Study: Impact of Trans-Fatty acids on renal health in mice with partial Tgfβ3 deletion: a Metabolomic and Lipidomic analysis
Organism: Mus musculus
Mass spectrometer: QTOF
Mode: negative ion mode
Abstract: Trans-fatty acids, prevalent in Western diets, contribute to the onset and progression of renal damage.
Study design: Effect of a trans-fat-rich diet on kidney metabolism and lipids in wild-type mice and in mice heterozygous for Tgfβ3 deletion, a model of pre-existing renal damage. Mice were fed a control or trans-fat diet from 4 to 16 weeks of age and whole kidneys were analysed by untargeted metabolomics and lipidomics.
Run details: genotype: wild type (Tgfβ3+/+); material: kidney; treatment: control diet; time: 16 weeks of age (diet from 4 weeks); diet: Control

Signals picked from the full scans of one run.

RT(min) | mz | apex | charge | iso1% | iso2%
0.80 | 233.861 | 5.3e3 | - | - | -
0.80 | 346.128 | 4.7e3 | 1 | 19 | -
0.80 | 305.919 | 4.6e3 | - | - | -
0.80 | 219.845 | 4.5e3 | - | - | -
0.80 | 235.858 | 4.4e3 | - | - | -
0.80 | 241.012 | 4.1e3 | - | - | -
0.80 | 215.888 | 4.0e3 | - | - | -
0.82 | 955.971 | 1.9e4 | 1 | 21 | 33
0.82 | 187.042 | 1.7e4 | - | - | -
0.82 | 157.845 | 9.3e3 | - | - | -
0.82 | 115.021 | 9.1e3 | - | - | -
0.82 | 126.880 | 5.9e3 | - | - | -
0.82 | 186.044 | 4.7e3 | - | - | -
0.82 | 91.912 | 4.5e3 | - | - | -
0.82 | 363.925 | 4.4e3 | - | - | -
0.82 | 660.167 | 4.0e3 | 1 | 48 | -
0.83 | 302.101 | 1.3e4 | 1 | 13 | -
0.83 | 178.920 | 1.2e4 | - | - | -
0.83 | 412.168 | 8.5e3 | - | - | -
0.83 | 277.123 | 8.1e3 | 1 | 15 | -
0.83 | 144.992 | 4.9e3 | - | - | -
0.83 | 128.877 | 4.2e3 | - | - | -
0.83 | 180.918 | 4.2e3 | - | - | -
0.83 | 118.899 | 4.1e3 | - | - | -
0.85 | 376.191 | 8.7e3 | 1 | 24 | -
0.87 | 93.035 | 4.5e3 | - | - | -
0.88 | 514.285 | 4.0e4 | 1 | 29 | 9
0.90 | 213.056 | 9.0e3 | - | - | -
0.90 | 300.049 | 6.0e3 | - | - | -
0.90 | 121.029 | 4.8e3 | 1 | 13 | -
0.92 | 126.996 | 4.2e4 | 1 | 6 | 33
0.93 | 136.910 | 4.6e3 | - | - | -
0.97 | 96.969 | 2.2e4 | - | - | -
1.02 | 151.897 | 5.0e3 | - | - | -
1.03 | 152.903 | 4.7e3 | - | - | -
1.07 | 498.290 | 6.9e3 | 1 | 23 | 11
1.08 | 135.902 | 4.5e3 | - | - | -
1.10 | 269.123 | 5.2e3 | 1 | 18 | -
1.17 | 289.087 | 6.5e3 | - | - | -
1.38 | 417.229 | 1.5e4 | 1 | 26 | 5
1.42 | 265.149 | 1.5e5 | 1 | 12 | 5
1.43 | 96.961 | 2.9e4 | - | - | -
1.50 | 297.153 | 2.3e4 | 1 | 18 | 5
1.60 | 309.175 | 6.2e4 | 1 | 16 | -
1.65 | 666.061 | 8.3e4 | 1 | 44 | 13
1.65 | 295.228 | 5.7e3 | 1 | 25 | -
1.68 | 353.201 | 3.6e4 | 1 | 17 | 5
1.73 | 397.227 | 1.8e4 | 1 | 22 | 9
1.77 | 311.169 | 1.0e5 | 1 | 17 | 4
1.77 | 441.253 | 8.1e3 | 1 | 23 | 7
1.77 | 485.279 | 3.9e3 | - | - | -
1.82 | 297.244 | 6.1e3 | 1 | 21 | -
1.95 | 293.180 | 6.0e4 | 1 | 16 | 5
1.97 | 255.011 | 5.6e3 | - | - | -
2.03 | 555.273 | 7.2e3 | 1 | 34 | -
2.05 | 507.273 | 4.8e3 | 1 | 34 | -
2.10 | 325.185 | 1.2e5 | 1 | 18 | 5
2.13 | 329.030 | 7.1e3 | - | - | -
2.18 | 500.279 | 3.9e4 | - | - | -
2.18 | 612.331 | 1.9e4 | 1 | 37 | -
2.18 | 303.233 | 5.1e3 | 1 | 31 | -
2.22 | 564.331 | 1.7e4 | - | - | -
2.22 | 544.269 | 5.4e3 | 1 | 33 | -
2.23 | 337.206 | 1.8e4 | 1 | 21 | -
2.23 | 588.331 | 1.7e4 | 1 | 31 | -
2.30 | 524.279 | 4.2e4 | 1 | 28 | 6
2.35 | 500.279 | 5.0e4 | 1 | 25 | 5
2.35 | 476.279 | 9.0e3 | 1 | 22 | -
2.38 | 381.232 | 1.0e4 | 1 | 20 | 7
2.40 | 452.279 | 6.8e3 | 1 | 26 | -
2.43 | 565.334 | 5.2e3 | - | - | -
2.47 | 483.274 | 1.7e4 | 1 | 24 | 6
2.47 | 425.258 | 4.9e3 | 1 | 31 | -
2.52 | 339.201 | 5.9e4 | 1 | 22 | 6
2.60 | 736.139 | 3.9e4 | 1 | 50 | 16
2.62 | 452.279 | 6.1e4 | 1 | 21 | 4
2.62 | 255.233 | 5.4e3 | 1 | 18 | -
2.70 | 180.974 | 1.0e4 | - | - | -
2.72 | 540.332 | 1.2e5 | 1 | 25 | 5
2.72 | 478.295 | 7.0e3 | 1 | 29 | -
2.73 | 480.310 | 1.9e4 | 1 | 28 | 6
2.73 | 496.269 | 1.5e4 | - | - | -
2.73 | 608.319 | 3.9e3 | 1 | 30 | -
2.80 | 321.211 | 6.1e3 | 1 | 22 | -
2.82 | 460.284 | 4.2e3 | 1 | 32 | -
2.92 | 391.225 | 4.1e3 | 1 | 23 | -
2.97 | 478.295 | 5.7e4 | 1 | 26 | -
3.03 | 685.402 | 4.1e3 | 1 | 34 | -
3.10 | 566.347 | 1.1e4 | 1 | 31 | 8
3.12 | 423.252 | 5.8e3 | - | - | -
3.18 | 226.998 | 4.0e3 | - | - | -
3.20 | 436.284 | 2.2e4 | 1 | 22 | -
3.30 | 206.988 | 4.5e3 | - | - | -
3.37 | 599.321 | 1.6e4 | 1 | 34 | 6
3.48 | 526.352 | 7.8e3 | 1 | 28 | 8
3.50 | 480.310 | 1.5e4 | 1 | 27 | 5
3.55 | 462.299 | 1.7e4 | 1 | 24 | 6
3.60 | 806.216 | 4.2e3 | 1 | 51 | -
3.67 | 500.208 | 6.3e3 | 1 | 34 | -
3.68 | 206.988 | 4.3e3 | - | - | -
3.82 | 480.311 | 1.3e5 | 1 | 22 | 4
3.82 | 327.234 | 5.9e4 | 1 | 23 | 4
3.82 | 283.265 | 6.4e3 | 1 | 23 | -
3.82 | 548.297 | 5.2e3 | 1 | 24 | -
3.82 | 473.164 | 4.0e3 | 1 | 38 | 32
3.88 | 449.164 | 5.5e3 | 1 | 28 | 36
3.88 | 480.182 | 5.0e3 | 1 | 30 | -
3.88 | 494.161 | 4.2e3 | 1 | 38 | -
3.90 | 303.234 | 5.0e4 | 1 | 20 | 3
3.90 | 98.956 | 1.3e4 | - | - | -
3.90 | 279.233 | 5.6e3 | 1 | 29 | -
3.90 | 425.164 | 5.0e3 | 1 | 25 | 28
3.90 | 439.209 | 4.4e3 | 1 | 25 | 59
3.90 | 415.210 | 4.0e3 | 1 | 21 | 25
3.92 | 456.182 | 4.0e3 | 1 | 36 | -
3.95 | 437.268 | 8.7e3 | 1 | 27 | -
3.95 | 526.306 | 4.5e3 | 1 | 17 | -
3.97 | 524.301 | 8.2e4 | - | - | -
3.98 | 568.363 | 5.3e4 | 1 | 31 | 6
4.00 | 508.341 | 8.0e3 | 1 | 28 | -
4.02 | 525.304 | 2.1e4 | - | - | -
4.15 | 178.978 | 5.4e3 | - | - | -
4.15 | 206.988 | 4.5e3 | - | - | -
4.27 | 419.257 | 8.1e3 | 1 | 28 | -
4.40 | 130.993 | 3.9e4 | - | - | -
4.40 | 391.209 | 7.4e3 | 1 | 19 | -
4.40 | 432.182 | 6.2e3 | 1 | 27 | -
4.40 | 255.233 | 5.4e3 | 1 | 19 | -
4.42 | 401.164 | 6.4e3 | 1 | 29 | 39
4.42 | 446.162 | 5.8e3 | 1 | 31 | -
4.42 | 417.208 | 5.7e3 | 1 | 21 | -
4.62 | 451.283 | 4.7e3 | - | - | -
4.65 | 464.315 | 1.2e4 | 1 | 28 | -
4.67 | 329.249 | 6.5e3 | 1 | 26 | -
4.92 | 281.249 | 5.2e3 | 1 | 25 | -
4.92 | 427.179 | 4.1e3 | 1 | 28 | -
5.00 | 502.224 | 1.1e4 | 1 | 29 | 8
5.08 | 155.989 | 5.3e3 | - | - | -
5.13 | 206.988 | 4.4e3 | - | - | -
5.25 | 206.988 | 4.5e3 | - | - | -
5.32 | 180.989 | 2.0e4 | - | - | -
5.43 | 134.988 | 5.7e3 | - | - | -
5.52 | 465.305 | 6.6e4 | 1 | 27 | 8
5.78 | 236.953 | 5.8e3 | - | - | -
5.97 | 206.988 | 4.9e3 | - | - | -
6.17 | 224.966 | 3.9e3 | - | - | -
6.27 | 419.240 | 4.0e3 | 1 | 24 | -
6.28 | 283.265 | 5.5e3 | 1 | 22 | -
6.28 | 429.195 | 4.8e3 | 1 | 27 | 45
6.28 | 460.213 | 4.5e3 | 1 | 34 | -
6.35 | 230.986 | 1.2e4 | - | - | -
6.55 | 206.988 | 4.6e3 | - | - | -
6.70 | 355.029 | 1.3e4 | - | - | -
7.20 | 281.010 | 9.3e3 | - | - | -
7.31 | 252.997 | 5.2e3 | - | - | -
7.36 | 206.988 | 4.9e3 | - | - | -
8.03 | 385.982 | 4.9e3 | - | - | -
8.21 | 206.988 | 4.6e3 | - | - | -
8.50 | 294.994 | 6.5e3 | - | - | -
8.70 | 384.984 | 9.0e3 | - | - | -
8.78 | 338.984 | 8.1e3 | - | - | -
8.81 | 328.956 | 4.7e3 | - | - | -
8.93 | 116.929 | 6.1e3 | - | - | -
8.95 | 254.937 | 4.2e3 | - | - | -
8.96 | 130.966 | 7.1e3 | - | - | -
8.96 | 532.022 | 6.1e3 | - | - | -
8.98 | 447.975 | 4.5e3 | - | - | -
9.08 | 606.040 | 4.1e3 | - | - | -
9.18 | 373.954 | 1.1e4 | - | - | -
9.25 | 383.983 | 3.4e4 | - | - | -
9.25 | 458.003 | 1.0e4 | - | - | -
9.25 | 375.951 | 5.4e3 | - | - | -
9.38 | 994.936 | 9.1e3 | - | - | -
9.41 | 190.929 | 8.0e3 | - | - | -
9.43 | 547.323 | 5.5e4 | 1 | 34 | 7
9.43 | 566.247 | 3.5e4 | 1 | 33 | 35
9.43 | 521.324 | 2.6e4 | 1 | 31 | 6
9.43 | 556.218 | 2.2e4 | 1 | 33 | 60
9.43 | 91.913 | 9.0e3 | - | - | -
9.43 | 533.343 | 5.9e3 | 1 | 33 | -
9.43 | 887.671 | 4.4e3 | 1 | 73 | 24
9.43 | 352.859 | 4.1e3 | - | - | -
9.45 | 576.276 | 1.2e4 | 1 | 39 | 8
9.45 | 519.328 | 5.6e3 | 1 | 35 | -
9.50 | 174.956 | 1.2e4 | - | - | -
9.96 | 255.010 | 4.0e3 | - | - | -
10.00 | 776.499 | 2.8e4 | 1 | 44 | 15
10.16 | 904.600 | 8.9e3 | 1 | 58 | 22
10.40 | 329.030 | 5.5e3 | - | - | -
10.46 | 355.029 | 1.1e4 | - | - | -
10.88 | 922.610 | 8.0e3 | 1 | 55 | 20
11.10 | 252.997 | 4.0e3 | - | - | -
11.23 | 281.010 | 7.8e3 | - | - | -
11.25 | 865.502 | 7.7e3 | 1 | 51 | 20
11.26 | 778.515 | 3.9e4 | 1 | 46 | 16
11.35 | 817.502 | 5.1e3 | 1 | 51 | 20
11.38 | 906.616 | 1.3e4 | 1 | 51 | 21
11.38 | 813.537 | 4.3e3 | - | - | -
11.41 | 745.551 | 7.2e4 | 1 | 41 | 10
11.68 | 254.937 | 4.9e3 | - | - | -
